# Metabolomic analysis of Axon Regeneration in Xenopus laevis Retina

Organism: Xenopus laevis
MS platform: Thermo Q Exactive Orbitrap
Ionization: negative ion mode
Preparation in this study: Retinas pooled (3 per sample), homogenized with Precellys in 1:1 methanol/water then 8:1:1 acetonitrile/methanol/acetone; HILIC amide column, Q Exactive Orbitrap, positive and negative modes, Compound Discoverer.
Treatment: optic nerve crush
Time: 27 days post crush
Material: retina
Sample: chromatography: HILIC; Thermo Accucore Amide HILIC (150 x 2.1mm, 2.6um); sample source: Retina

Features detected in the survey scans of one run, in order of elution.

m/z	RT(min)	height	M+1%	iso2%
308.964	0.18	8.0e3	-	-
225.897	0.18	7.9e3	-	-
306.773	0.18	7.6e3	-	-
236.096	0.18	7.2e3	-	-
250.884	0.18	7.1e3	-	-
159.844	0.18	6.8e3	-	-
338.859	0.18	6.6e3	-	-
119.946	0.18	6.5e3	-	-
255.770	0.18	6.4e3	-	-
297.827	0.18	5.1e3	-	-
165.836	0.18	5.1e3	-	-
247.890	0.18	4.9e3	-	-
376.813	0.18	4.9e3	-	-
118.930	0.18	4.5e3	-	-
183.848	0.18	3.9e3	-	-
165.902	0.18	3.0e3	-	-
107.993	0.22	1.9e4	-	-
317.801	0.22	3.3e3	-	-
139.001	0.24	2.5e4	-	-
93.007	0.24	2.2e4	-	-
102.956	0.24	1.5e4	-	-
98.906	0.24	1.0e4	-	-
126.935	0.24	5.0e3	-	-
91.876	0.24	3.7e3	-	-
81.977	0.24	2.5e3	-	-
157.871	0.25	4.7e4	-	-
189.857	0.27	5.3e4	-	-
146.891	0.29	7.4e3	-	-
87.712	0.29	5.4e3	-	-
87.709	0.29	3.7e3	-	-
87.713	0.29	3.0e3	-	-
132.864	0.31	1.6e4	-	-
421.227	0.34	4.7e4	23	-
248.960	0.34	4.5e4	-	-
336.859	0.34	3.0e4	-	-
82.953	0.34	2.7e4	-	-
258.916	0.34	2.7e4	-	-
129.975	0.34	2.4e4	-	-
234.761	0.34	1.9e4	-	-
235.926	0.34	1.9e4	-	-
188.933	0.34	1.9e4	-	-
230.766	0.34	1.8e4	-	-
232.764	0.34	1.8e4	-	-
152.925	0.34	1.5e4	-	-
197.889	0.34	1.3e4	-	-
335.862	0.34	1.2e4	-	-
316.801	0.34	1.1e4	-	-
128.877	0.34	1.0e4	-	-
325.184	0.34	9.1e3	-	-
181.860	0.34	8.4e3	-	-
314.729	0.34	7.0e3	-	-
178.904	0.34	6.6e3	-	-
199.886	0.34	5.9e3	-	-
87.711	0.34	5.7e3	-	-
159.994	0.34	5.0e3	-	-
159.886	0.34	5.0e3	-	-
91.010	0.34	4.3e3	-	-
307.856	0.34	3.5e3	-	-
87.712	0.34	3.3e3	-	-
197.923	0.34	2.6e3	-	-
181.902	0.34	2.6e3	-	-
204.944	0.34	2.5e3	-	-
137.008	0.36	4.7e4	-	-
169.834	0.36	6.2e3	-	-
123.901	0.38	2.4e4	-	-
227.794	0.38	2.3e4	-	-
144.894	0.38	2.3e4	-	-
316.948	0.38	1.7e4	-	-
326.830	0.38	1.5e4	-	-
264.935	0.38	1.1e4	-	-
312.731	0.38	8.3e3	-	-
310.733	0.38	7.0e3	-	-
154.923	0.38	6.0e3	-	-
139.896	0.38	4.7e3	-	-
229.791	0.38	4.6e3	-	-
386.841	0.38	4.5e3	-	-
210.884	0.38	4.2e3	-	-
231.829	0.38	3.9e3	-	-
305.963	0.39	4.2e4	-	-
157.870	0.39	4.1e4	-	-
307.961	0.39	4.0e4	-	-
102.956	0.39	2.7e4	-	-
176.817	0.39	1.8e4	-	-
135.970	0.39	1.6e4	-	-
248.887	0.39	1.5e4	-	-
309.958	0.39	1.4e4	-	-
178.977	0.39	1.2e4	-	-
105.959	0.39	1.2e4	-	-
108.934	0.39	8.9e3	-	-
100.904	0.39	8.4e3	-	-
315.804	0.39	5.3e3	-	-
173.828	0.39	3.7e3	-	-
87.710	0.39	3.3e3	-	-
172.082	0.39	2.9e3	-	-
164.004	0.41	2.4e4	-	-
138.005	0.41	1.1e4	-	-
178.880	0.41	1.1e4	-	-
172.867	0.48	5.2e4	-	-
159.869	0.48	5.1e4	-	-
307.961	0.48	5.0e4	-	-
